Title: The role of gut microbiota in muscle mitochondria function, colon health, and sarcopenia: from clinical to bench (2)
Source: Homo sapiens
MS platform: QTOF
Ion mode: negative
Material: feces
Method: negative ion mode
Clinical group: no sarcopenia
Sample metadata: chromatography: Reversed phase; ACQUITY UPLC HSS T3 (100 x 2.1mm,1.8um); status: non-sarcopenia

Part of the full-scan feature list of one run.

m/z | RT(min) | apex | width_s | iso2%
99.009 | 1.13 | 2.6e2 | 2 | -
231.134 | 1.14 | 6.0e2 | 3 | -
203.055 | 1.14 | 5.6e2 | 7 | -
142.051 | 1.14 | 4.8e2 | 8 | -
273.106 | 1.14 | 4.3e2 | 3 | -
235.081 | 1.14 | 3.0e2 | 3 | -
124.041 | 1.14 | 2.9e2 | 2 | -
317.098 | 1.15 | 7.0e2 | 4 | -
260.077 | 1.15 | 5.1e2 | 6 | -
177.077 | 1.16 | 6.4e2 | 4 | -
243.061 | 1.16 | 4.7e2 | 5 | -
259.130 | 1.17 | 7.2e2 | 10 | -
241.082 | 1.17 | 4.3e2 | 5 | -
143.865 | 1.17 | 3.9e2 | 2 | -
173.046 | 1.18 | 7.0e2 | 10 | -
173.081 | 1.18 | 5.5e2 | 4 | -
143.035 | 1.18 | 3.8e2 | 2 | -
288.068 | 1.18 | 6.4e2 | 4 | -
69.035 | 1.19 | 6.9e2 | 3 | -
161.045 | 1.19 | 6.6e2 | 14 | -
349.077 | 1.19 | 5.6e2 | 6 | -
159.066 | 1.19 | 5.6e2 | 4 | -
263.912 | 1.19 | 5.2e2 | 6 | -
373.039 | 1.19 | 4.5e2 | 2 | -
294.974 | 1.20 | 4.7e2 | 5 | -
299.889 | 1.20 | 4.6e2 | 7 | -
152.023 | 1.20 | 4.1e2 | 4 | -
296.125 | 1.20 | 3.0e2 | 2 | -
215.061 | 1.20 | 2.6e2 | 2 | -
114.056 | 1.21 | 3.1e2 | 4 | -
198.041 | 1.22 | 3.8e2 | 4 | -
140.072 | 1.22 | 3.5e2 | 3 | -
128.017 | 1.23 | 9.1e2 | 3 | -
301.887 | 1.23 | 3.0e2 | 2 | -
240.995 | 1.23 | 4.3e2 | 3 | -
337.862 | 1.23 | 2.8e2 | 5 | -
97.961 | 1.23 | 2.8e2 | 3 | -
120.038 | 1.24 | 5.1e2 | 6 | -
319.062 | 1.24 | 4.9e2 | 7 | -
221.987 | 1.24 | 4.2e2 | 3 | -
210.940 | 1.24 | 2.9e2 | 3 | -
285.880 | 1.25 | 6.2e2 | 3 | -
265.079 | 1.25 | 4.1e2 | 3 | -
204.087 | 1.25 | 3.4e2 | 4 | -
215.056 | 1.25 | 3.2e2 | 13 | -
296.007 | 1.25 | 3.2e2 | 2 | -
194.082 | 1.26 | 1.0e3 | 4 | -
99.009 | 1.26 | 5.2e2 | 4 | -
206.022 | 1.26 | 3.5e2 | 4 | -
219.012 | 1.26 | 3.4e2 | 2 | -
241.884 | 1.26 | 2.6e2 | 2 | -
218.066 | 1.27 | 4.0e2 | 3 | -
142.051 | 1.27 | 3.8e2 | 4 | -
150.042 | 1.28 | 3.0e2 | 2 | -
267.073 | 1.29 | 9.3e2 | 4 | -
227.066 | 1.29 | 3.9e2 | 4 | -
280.130 | 1.29 | 3.6e2 | 3 | -
145.043 | 1.29 | 3.1e2 | 2 | -
288.067 | 1.30 | 5.4e2 | 5 | -
229.902 | 1.30 | 4.3e2 | 2 | -
214.019 | 1.30 | 3.0e2 | 2 | -
227.904 | 1.31 | 7.1e2 | 5 | -
125.002 | 1.31 | 6.0e2 | 2 | -
269.076 | 1.31 | 4.7e2 | 5 | -
244.079 | 1.32 | 4.1e2 | 10 | -
147.067 | 1.32 | 3.9e2 | 4 | -
147.030 | 1.32 | 3.4e2 | 6 | -
248.077 | 1.32 | 3.2e2 | 3 | -
201.124 | 1.32 | 3.1e2 | 3 | -
319.066 | 1.33 | 5.0e2 | 6 | -
340.150 | 1.33 | 4.2e2 | 2 | -
305.085 | 1.33 | 3.2e2 | 3 | -
193.017 | 1.34 | 8.6e2 | 6 | -
201.834 | 1.34 | 3.3e2 | 6 | -
85.031 | 1.35 | 3.4e2 | 4 | -
214.071 | 1.35 | 3.1e2 | 6 | -
80.966 | 1.36 | 3.9e2 | 6 | -
59.015 | 1.37 | 3.7e2 | 26 | -
127.040 | 1.37 | 3.7e2 | 7 | -
283.264 | 1.38 | 2.3e2 | 2 | -
130.943 | 1.39 | 3.6e2 | 9 | -
384.934 | 1.39 | 3.3e2 | 21 | -
158.847 | 1.40 | 4.3e2 | 26 | -
124.041 | 1.41 | 2.9e2 | 6 | -
116.018 | 1.42 | 4.8e2 | 8 | -
174.078 | 1.42 | 4.3e2 | 5 | -
232.029 | 1.42 | 3.7e2 | 5 | -
254.067 | 1.42 | 3.1e2 | 4 | -
239.067 | 1.42 | 4.0e2 | 7 | -
141.017 | 1.42 | 3.1e2 | 4 | -
145.862 | 1.42 | 3.1e2 | 8 | -
125.036 | 1.43 | 1.1e3 | 5 | -
194.928 | 1.43 | 7.8e2 | 22 | -
215.140 | 1.43 | 6.1e2 | 8 | -
114.056 | 1.43 | 5.4e2 | 11 | -
186.856 | 1.43 | 2.9e2 | 5 | -
181.839 | 1.44 | 2.7e2 | 2 | -
201.124 | 1.45 | 8.6e2 | 5 | -
251.078 | 1.45 | 7.9e2 | 5 | -
237.100 | 1.45 | 5.0e2 | 4 | -
261.145 | 1.45 | 4.6e2 | 4 | -
184.883 | 1.45 | 3.5e2 | 7 | -
363.961 | 1.46 | 4.2e2 | 4 | -
180.831 | 1.46 | 2.8e2 | 9 | -
97.961 | 1.47 | 3.5e2 | 22 | -
243.897 | 1.47 | 4.1e2 | 14 | -
215.053 | 1.47 | 3.4e2 | 4 | -
133.015 | 1.47 | 3.0e2 | 5 | -
193.816 | 1.49 | 3.4e2 | 20 | -
103.921 | 1.50 | 9.0e2 | 59 | -
141.017 | 1.50 | 4.4e2 | 13 | -
197.903 | 1.50 | 3.2e2 | 15 | -
263.113 | 1.50 | 2.9e2 | 5 | -
393.892 | 1.51 | 3.7e2 | 3 | -
186.857 | 1.51 | 2.7e2 | 9 | -
378.917 | 1.52 | 4.3e2 | 106 | -
211.072 | 1.53 | 2.9e2 | 6 | -
182.046 | 1.54 | 8.2e2 | 8 | -
239.931 | 1.54 | 5.0e2 | 4 | -
217.884 | 1.55 | 8.4e2 | 5 | -
253.861 | 1.55 | 7.4e2 | 4 | -
251.863 | 1.55 | 7.3e2 | 4 | -
255.858 | 1.55 | 3.9e2 | 2 | -
277.905 | 1.55 | 2.9e2 | 3 | -
208.062 | 1.56 | 1.1e3 | 6 | -
201.889 | 1.56 | 5.7e2 | 21 | -
232.083 | 1.56 | 4.8e2 | 6 | -
156.066 | 1.56 | 4.6e2 | 7 | -
222.952 | 1.56 | 4.3e2 | 23 | -
200.863 | 1.57 | 5.7e2 | 4 | -
275.907 | 1.57 | 4.2e2 | 5 | -
203.886 | 1.57 | 3.9e2 | 16 | -
267.073 | 1.58 | 5.5e2 | 6 | -
209.949 | 1.58 | 4.2e2 | 16 | -
218.102 | 1.58 | 3.4e2 | 3 | -
179.841 | 1.59 | 6.7e2 | 22 | -
170.884 | 1.59 | 5.3e2 | 24 | -
138.056 | 1.59 | 5.1e2 | 13 | -
192.958 | 1.59 | 4.3e2 | 25 | -
201.835 | 1.59 | 3.3e2 | 7 | -
124.891 | 1.60 | 3.9e2 | 22 | -
195.933 | 1.62 | 3.5e2 | 9 | -
269.914 | 1.62 | 5.0e2 | 58 | -
223.846 | 1.63 | 5.6e2 | 20 | -
243.897 | 1.63 | 5.2e2 | 5 | -
184.884 | 1.63 | 3.6e2 | 5 | -
167.882 | 1.63 | 2.9e2 | 3 | -
178.834 | 1.65 | 1.0e3 | 96 | -
225.929 | 1.65 | 6.8e2 | 25 | -
232.975 | 1.65 | 3.2e2 | 14 | -
254.067 | 1.66 | 6.2e2 | 13 | -
177.845 | 1.66 | 5.7e2 | 21 | -
59.015 | 1.66 | 3.9e2 | 5 | -
165.913 | 1.67 | 5.6e2 | 56 | -
210.901 | 1.67 | 3.8e2 | 8 | -
176.837 | 1.67 | 1.1e3 | 31 | -
145.862 | 1.67 | 3.5e2 | 16 | -
258.136 | 1.68 | 8.0e2 | 7 | -
264.051 | 1.70 | 1.0e3 | 7 | -
201.124 | 1.70 | 5.3e2 | 8 | -
387.140 | 1.71 | 6.7e2 | 9 | -
289.092 | 1.71 | 6.1e2 | 7 | -
69.035 | 1.72 | 1.2e3 | 5 | -
295.870 | 1.72 | 9.1e2 | 5 | -
266.950 | 1.72 | 5.7e2 | 4 | -
315.988 | 1.72 | 5.2e2 | 3 | -
220.931 | 1.72 | 5.1e2 | 5 | -
282.918 | 1.72 | 4.4e2 | 4 | -
281.914 | 1.72 | 4.3e2 | 3 | -
204.959 | 1.72 | 4.0e2 | 4 | -
183.879 | 1.72 | 3.8e2 | 5 | -
285.059 | 1.72 | 3.5e2 | 3 | -
229.003 | 1.72 | 3.5e2 | 5 | -
289.880 | 1.72 | 2.9e2 | 3 | -
250.984 | 1.72 | 7.7e2 | 5 | -
231.978 | 1.72 | 7.2e2 | 5 | -
153.017 | 1.72 | 6.4e2 | 4 | -
216.012 | 1.72 | 5.6e2 | 5 | -
185.962 | 1.72 | 3.9e2 | 3 | -
134.047 | 1.72 | 3.8e2 | 2 | -
256.119 | 1.72 | 3.5e2 | 3 | -
185.875 | 1.72 | 2.9e2 | 4 | -
167.035 | 1.72 | 2.6e2 | 5 | -
139.889 | 1.73 | 4.3e2 | 4 | -
190.038 | 1.73 | 4.1e2 | 7 | -
217.119 | 1.73 | 3.7e2 | 5 | -
237.934 | 1.73 | 3.3e2 | 4 | -
117.056 | 1.74 | 9.2e2 | 4 | -
175.061 | 1.74 | 6.7e2 | 7 | -
237.099 | 1.74 | 5.1e2 | 2 | -
261.978 | 1.74 | 4.0e2 | 4 | -
173.045 | 1.74 | 3.8e2 | 7 | -
231.135 | 1.74 | 3.8e2 | 3 | -
161.082 | 1.75 | 4.7e2 | 3 | -
259.894 | 1.75 | 3.6e2 | 4 | -
316.151 | 1.75 | 3.5e2 | 4 | -
128.036 | 1.79 | 2.9e2 | 4 | -
249.049 | 1.80 | 5.8e2 | 3 | -
222.030 | 1.80 | 4.7e2 | 3 | -
168.067 | 1.80 | 2.6e2 | 4 | -
